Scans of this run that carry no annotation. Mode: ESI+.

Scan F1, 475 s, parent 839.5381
- +++ (>20%): 184.072, 776.585, 780.550, 782.560, 836.668
- ++ (5-20%): 575.509, 577.516, 722.471, 781.566, 836.614

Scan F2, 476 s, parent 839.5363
- +++ (>20%): 184.072, 780.552, 781.549
- ++ (5-20%): 185.076, 721.480, 776.595, 782.566, 783.567, 836.651, 837.614

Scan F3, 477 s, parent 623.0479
- +++ (>20%): 455.986, 475.993, 477.991, 540.006, 558.019
- ++ (5-20%): 331.953, 393.969, 413.979, 415.971, 541.009

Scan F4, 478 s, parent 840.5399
- +++ (>20%): 184.072, 780.551, 781.556
- ++ (5-20%): 721.478, 778.603, 782.563, 783.579, 836.614, 837.623, 838.508

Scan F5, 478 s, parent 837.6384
- +++ (>20%): 184.073, 780.550, 833.597
- ++ (5-20%): 146.982, 774.512, 776.586, 781.557, 782.564, 834.591, 835.672

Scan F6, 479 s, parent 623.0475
- +++ (>20%): 477.988, 540.005, 558.016
- ++ (5-20%): 351.957, 393.968, 413.979, 415.969, 455.988, 475.995, 541.005

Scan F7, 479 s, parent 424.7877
- +++ (>20%): 341.180, 343.193, 344.200, 361.202
- ++ (5-20%): 163.014, 223.097, 264.271, 342.177, 369.209, 417.309

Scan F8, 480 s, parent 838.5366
- +++ (>20%): 184.072, 780.554
- ++ (5-20%): 146.981, 185.076, 575.500, 721.475, 776.593, 781.554, 782.567, 835.674

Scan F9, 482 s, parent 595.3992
- +++ (>20%): 319.192, 337.203, 504.350, 576.523, 593.530

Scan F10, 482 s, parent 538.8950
- +++ (>20%): 319.194, 337.205, 478.329, 479.334
- ++ (5-20%): 295.195, 320.196, 321.209, 338.207, 339.217, 398.762

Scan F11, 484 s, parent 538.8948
- +++ (>20%): 319.193, 337.206, 339.219, 478.330, 479.332, 536.326
- ++ (5-20%): 321.209, 338.210, 535.321, 537.331

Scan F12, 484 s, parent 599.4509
- +++ (>20%): 319.193, 337.205
- ++ (5-20%): 320.200, 338.206, 343.194, 355.213, 506.365, 596.385, 597.384
- + (<5%): 371.257

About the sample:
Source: Homo sapiens
Mass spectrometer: maXis
Clinical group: inflammatory bowel disease
Material: blood serum
Dataset: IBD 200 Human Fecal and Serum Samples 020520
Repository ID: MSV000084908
